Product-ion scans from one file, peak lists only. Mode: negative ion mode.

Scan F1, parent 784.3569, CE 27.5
59.0139 (100), 185.1186 (2), 190.0880 (5), 208.0977 (10), 250.1084 (6)

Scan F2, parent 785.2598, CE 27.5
91.0058 (5), 121.0299 (43), 149.9964 (6), 515.5237 (6), 522.6205 (5), 689.2623 (8), 712.1841 (8), 785.2599 (100)

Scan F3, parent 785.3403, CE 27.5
136.0529 (10), 138.0323 (11), 139.0764 (5), 151.0764 (72), 151.1125 (9), 165.0195 (11), 168.0792 (23), 169.0870 (5), 171.1177 (5), 184.0894 (15), 187.1124 (6), 189.1289 (9), 199.1127 (12), 205.1236 (31), 217.1232 (40), 235.1340 (5), 279.1237 (100), 785.3417 (14)

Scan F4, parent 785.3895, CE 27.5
84.8884 (2), 87.8890 (3), 116.9286 (12), 118.9262 (3), 121.0296 (14), 154.8329 (2), 158.8838 (3), 163.0965 (2), 200.7631 (3), 209.0452 (5), 223.1331 (11), 289.1800 (5), 731.4016 (4), 785.3879 (100)

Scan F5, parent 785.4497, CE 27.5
191.1444 (39), 193.1600 (9), 219.1393 (8), 237.1496 (96), 281.1395 (100)

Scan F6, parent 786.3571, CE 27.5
59.0138 (3), 61.9884 (100)

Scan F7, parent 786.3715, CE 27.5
59.0139 (100), 72.9931 (5), 190.0875 (14), 208.0981 (39), 250.1084 (48)

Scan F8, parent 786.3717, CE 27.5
59.0139 (100)

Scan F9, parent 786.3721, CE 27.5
59.0138 (100)

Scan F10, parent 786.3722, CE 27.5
59.0139 (100)

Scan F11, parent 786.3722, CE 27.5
59.0139 (100), 72.9930 (4), 190.0875 (14), 208.0979 (35), 250.1086 (41)

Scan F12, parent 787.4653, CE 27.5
191.1444 (100), 235.1340 (32), 279.1239 (48), 365.1972 (6)

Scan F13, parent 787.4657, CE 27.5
191.1444 (100), 235.1340 (34), 279.1238 (51), 351.2173 (3)

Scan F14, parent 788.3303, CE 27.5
59.0140 (4), 99.0447 (3), 106.9284 (3), 111.0450 (13), 113.0244 (4), 121.0295 (100), 140.9151 (3), 215.1101 (3), 216.1028 (12), 219.1392 (3), 247.1341 (31), 262.1089 (11), 265.1446 (14), 361.1663 (4), 391.1755 (5), 400.2733 (3), 501.2108 (13), 701.4837 (3)

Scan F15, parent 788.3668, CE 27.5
59.0139 (9), 121.0295 (100)

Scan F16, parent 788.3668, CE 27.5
59.0139 (8), 121.0295 (100)

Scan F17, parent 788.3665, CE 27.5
59.0139 (8), 121.0295 (100)

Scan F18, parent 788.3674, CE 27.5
59.0138 (8), 121.0295 (100)

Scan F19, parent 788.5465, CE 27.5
78.9591 (4), 125.0969 (4), 185.1180 (9), 197.1184 (3), 224.0698 (3), 255.2330 (40), 293.2124 (100), 480.3101 (26), 788.5479 (4)

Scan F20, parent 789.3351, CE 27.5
99.0815 (3), 155.1080 (11), 167.1077 (100), 185.1187 (5), 211.0979 (5), 229.1080 (81), 263.1288 (22), 331.1907 (5)

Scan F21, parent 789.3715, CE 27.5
71.0138 (11), 115.0033 (6), 133.0142 (2), 134.0374 (28), 149.0609 (8), 178.0276 (4), 193.0507 (100), 203.0823 (4), 245.0933 (5), 309.0618 (18)

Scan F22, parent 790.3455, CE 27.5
59.0138 (23), 91.0552 (4), 117.0347 (7), 121.0295 (100), 148.0766 (4), 176.0714 (4), 190.0871 (6), 218.0824 (2), 236.0928 (3), 595.2547 (16), 717.2936 (16)

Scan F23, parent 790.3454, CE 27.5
121.0295 (100)

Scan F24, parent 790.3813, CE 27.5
59.0139 (100), 61.9883 (2), 121.0296 (43)

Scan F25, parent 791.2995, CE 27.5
167.0714 (100), 329.1246 (6), 461.1668 (21)

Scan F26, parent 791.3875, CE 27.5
97.0659 (7), 191.1443 (7), 219.1391 (5), 221.1548 (95), 237.1494 (11), 239.1659 (4), 265.1446 (100)

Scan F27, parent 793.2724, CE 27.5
107.0140 (3), 121.0298 (10), 151.0036 (41), 178.9988 (31), 285.0403 (3), 301.0354 (100), 311.1654 (31), 329.1760 (42), 491.2292 (43)

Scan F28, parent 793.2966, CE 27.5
99.9258 (4), 116.9285 (100), 116.9722 (2), 117.0194 (3)

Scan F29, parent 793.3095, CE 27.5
59.0138 (100), 121.0295 (16)

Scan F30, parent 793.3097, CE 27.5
58.0195 (2), 59.0139 (100), 64.9297 (3), 116.9283 (4), 121.0294 (25), 182.1705 (3), 255.9874 (3), 518.0414 (3), 657.0054 (4), 768.7377 (4)

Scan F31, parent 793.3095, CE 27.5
59.0139 (100), 121.0297 (30)

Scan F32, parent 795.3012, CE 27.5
59.0139 (3), 59.0712 (2), 71.0132 (2), 93.0519 (1), 130.9031 (2), 147.0452 (2), 153.9321 (1), 161.0239 (3), 165.0554 (7), 287.2234 (2), 309.0976 (2), 316.1977 (2), 327.1078 (2), 437.2910 (2), 712.0871 (2), 795.3022 (100)

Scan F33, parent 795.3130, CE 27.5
99.9258 (4), 116.9286 (100), 116.9724 (8)

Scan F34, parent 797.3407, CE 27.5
121.0294 (2), 125.0245 (2), 167.1078 (100), 211.0977 (16)

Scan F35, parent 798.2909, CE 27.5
56.9395 (54), 63.0195 (48), 71.0036 (64), 82.9432 (65), 220.2563 (63), 224.2612 (67), 798.2819 (100)

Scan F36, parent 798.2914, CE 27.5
101.0831 (5), 121.0295 (50), 188.8587 (5), 190.0871 (19), 196.8579 (5), 236.0928 (33), 316.6842 (5), 361.1638 (5), 604.9719 (6), 631.0651 (6), 640.4310 (6), 798.2933 (100)

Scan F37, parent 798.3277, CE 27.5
59.0139 (24), 72.9929 (4), 107.0618 (2), 121.0295 (100), 171.9869 (2), 187.9272 (2), 190.0865 (3), 208.0980 (29), 232.0992 (4), 253.1217 (3), 472.2422 (2), 576.2639 (3), 676.2905 (14)

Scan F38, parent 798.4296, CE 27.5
61.9884 (100)

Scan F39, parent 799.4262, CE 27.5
78.9591 (23), 83.0501 (3), 96.9696 (8), 152.9958 (15), 163.1130 (1), 201.1134 (62), 209.1183 (63), 223.0003 (4), 227.1301 (4), 241.0119 (40), 255.2330 (49), 259.0225 (5), 799.4262 (100)

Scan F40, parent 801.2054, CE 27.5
87.0915 (3), 151.0404 (5), 165.0192 (18), 244.8947 (4), 286.0493 (3), 388.0614 (8), 403.0818 (30), 475.9460 (5), 503.0824 (5), 547.1050 (29), 579.1306 (100)

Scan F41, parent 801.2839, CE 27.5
117.0347 (3), 119.0502 (16), 145.0295 (69), 161.0455 (2), 163.0400 (18), 167.0713 (100), 193.0509 (4), 293.0871 (3), 339.1086 (45), 461.1669 (36)

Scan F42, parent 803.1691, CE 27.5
71.0137 (8), 115.0035 (3), 134.0378 (4), 149.0243 (6), 151.0033 (5), 164.0479 (21), 178.9982 (3), 179.0714 (4), 208.0379 (9), 223.0613 (65), 245.0934 (4), 255.0287 (4), 271.0242 (7), 300.0276 (100), 301.0352 (36), 339.0720 (11), 463.0887 (82)

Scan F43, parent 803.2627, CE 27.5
133.0294 (3), 135.0452 (23), 153.0558 (2), 161.0244 (100), 161.0459 (3), 179.0350 (20), 355.1036 (85)

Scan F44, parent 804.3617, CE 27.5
59.0138 (4), 121.0295 (100), 208.0977 (2)

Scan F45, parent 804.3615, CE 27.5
59.0139 (4), 121.0295 (100), 208.0978 (2)

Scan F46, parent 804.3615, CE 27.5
59.0139 (11), 121.0295 (100), 192.1032 (37)

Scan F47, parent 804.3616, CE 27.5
59.0138 (6), 121.0295 (100), 192.1036 (14)

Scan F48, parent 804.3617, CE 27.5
59.0138 (10), 121.0295 (100)

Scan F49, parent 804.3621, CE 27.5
59.0137 (4), 121.0295 (100), 208.0973 (2)

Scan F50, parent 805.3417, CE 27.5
61.9883 (100), 121.0296 (3), 269.0453 (4)

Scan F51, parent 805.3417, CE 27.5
61.9883 (100)

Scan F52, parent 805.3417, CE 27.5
61.9883 (100), 121.0296 (3), 269.0453 (4)

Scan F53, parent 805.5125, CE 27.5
195.1394 (13), 223.1345 (9), 253.0929 (17), 275.2018 (9), 293.2125 (100), 529.3015 (8)

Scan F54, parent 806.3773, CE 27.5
59.0138 (67), 121.0295 (100), 192.1030 (2)

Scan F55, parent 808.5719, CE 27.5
251.2380 (55), 255.2329 (5), 295.2279 (30), 313.2387 (100), 480.3134 (3)

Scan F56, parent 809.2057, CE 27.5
124.0767 (6), 132.0456 (18), 133.0533 (17), 165.0429 (5), 177.0430 (6), 178.0507 (2), 209.0332 (2), 215.1192 (4), 241.0980 (2), 257.1298 (27), 283.1090 (9), 300.0276 (2), 301.1193 (15), 345.1093 (100)

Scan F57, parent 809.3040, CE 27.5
59.0138 (7), 75.0085 (4), 121.0295 (100), 223.0610 (4), 319.1552 (19), 525.2140 (32), 689.2625 (9)

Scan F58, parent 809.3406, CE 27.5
269.0455 (100)

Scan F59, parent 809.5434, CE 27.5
195.1392 (18), 277.2175 (22), 295.2280 (100)

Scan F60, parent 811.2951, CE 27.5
61.9884 (100), 121.0298 (2)

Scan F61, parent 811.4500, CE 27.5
68.9451 (6), 108.1196 (6), 111.0811 (7), 136.8184 (8), 162.1936 (6), 195.1381 (9), 197.1186 (77), 205.1225 (11), 223.1344 (100), 291.1960 (8), 309.2073 (48), 459.2191 (22), 544.8074 (7), 545.3010 (11), 582.5458 (7), 751.4303 (55)

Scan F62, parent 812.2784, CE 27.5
61.9884 (100), 121.0292 (6)

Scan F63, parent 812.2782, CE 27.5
61.9884 (100), 121.0295 (19), 122.0330 (5), 320.1591 (2), 526.2195 (3), 527.2222 (3), 528.2217 (3)

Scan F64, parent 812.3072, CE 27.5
61.9883 (5), 74.0190 (4), 121.0295 (58), 204.1030 (14), 247.1340 (8), 250.1084 (37), 292.1203 (6), 427.3321 (4), 501.2217 (4), 624.2791 (15), 810.2886 (5), 812.3062 (100)

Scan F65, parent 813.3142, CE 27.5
59.0138 (100), 121.0295 (26)

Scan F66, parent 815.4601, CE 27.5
191.1444 (100), 235.1340 (34), 279.1240 (39)

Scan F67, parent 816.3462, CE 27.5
59.0138 (74), 84.9592 (2), 125.0250 (2), 147.0449 (3), 192.1032 (100), 201.0554 (3), 209.0828 (2), 359.1507 (2), 630.2919 (6), 672.3035 (90), 714.3162 (2)

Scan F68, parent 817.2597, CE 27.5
71.0138 (12), 115.0034 (5), 117.0346 (2), 132.0457 (3), 133.0533 (2), 134.0375 (27), 149.0609 (9), 178.0270 (5), 193.0507 (100), 257.1296 (6), 283.1092 (2), 301.1194 (4), 309.0619 (12), 345.1091 (8), 507.1614 (12)

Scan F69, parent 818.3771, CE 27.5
59.0138 (20), 227.1079 (100), 301.1447 (11), 338.1769 (4), 640.3268 (13), 684.3193 (26), 714.3627 (8), 758.3597 (5)

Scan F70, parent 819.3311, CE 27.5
59.0138 (3), 71.0139 (3), 89.0245 (6), 125.0243 (3), 181.0871 (100), 293.0875 (6), 343.1415 (4), 475.1825 (36)

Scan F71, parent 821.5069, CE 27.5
59.0139 (5), 59.0755 (5), 187.8125 (6), 194.1255 (5), 195.1388 (11), 210.8514 (5), 223.1327 (6), 242.9382 (5), 249.1861 (100), 253.0912 (9), 275.2030 (22), 293.2125 (81), 529.3101 (6), 610.9464 (6)

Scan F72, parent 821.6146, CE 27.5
61.0908 (6), 67.0678 (7), 78.9322 (7), 202.1835 (8), 267.1962 (31), 285.2075 (100), 701.9797 (8), 821.6162 (59)

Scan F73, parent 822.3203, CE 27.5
61.9883 (100), 822.3127 (4)

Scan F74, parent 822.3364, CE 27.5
61.9883 (2), 72.9934 (3), 111.0451 (10), 113.0246 (2), 121.0295 (100), 134.0611 (5), 172.8926 (2), 190.0880 (18), 218.0829 (4), 219.1399 (3), 236.0939 (22), 247.1341 (24), 265.1441 (11), 278.1058 (3), 361.1672 (3), 391.1757 (8), 501.2137 (20), 543.2225 (8)

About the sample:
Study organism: Taxus wallichiana var. chinensis
Instrument: Q Exactive
Title: Reference metabolome of Taxus wallichiana var. chinensis, several tissues, redundant spectra removed
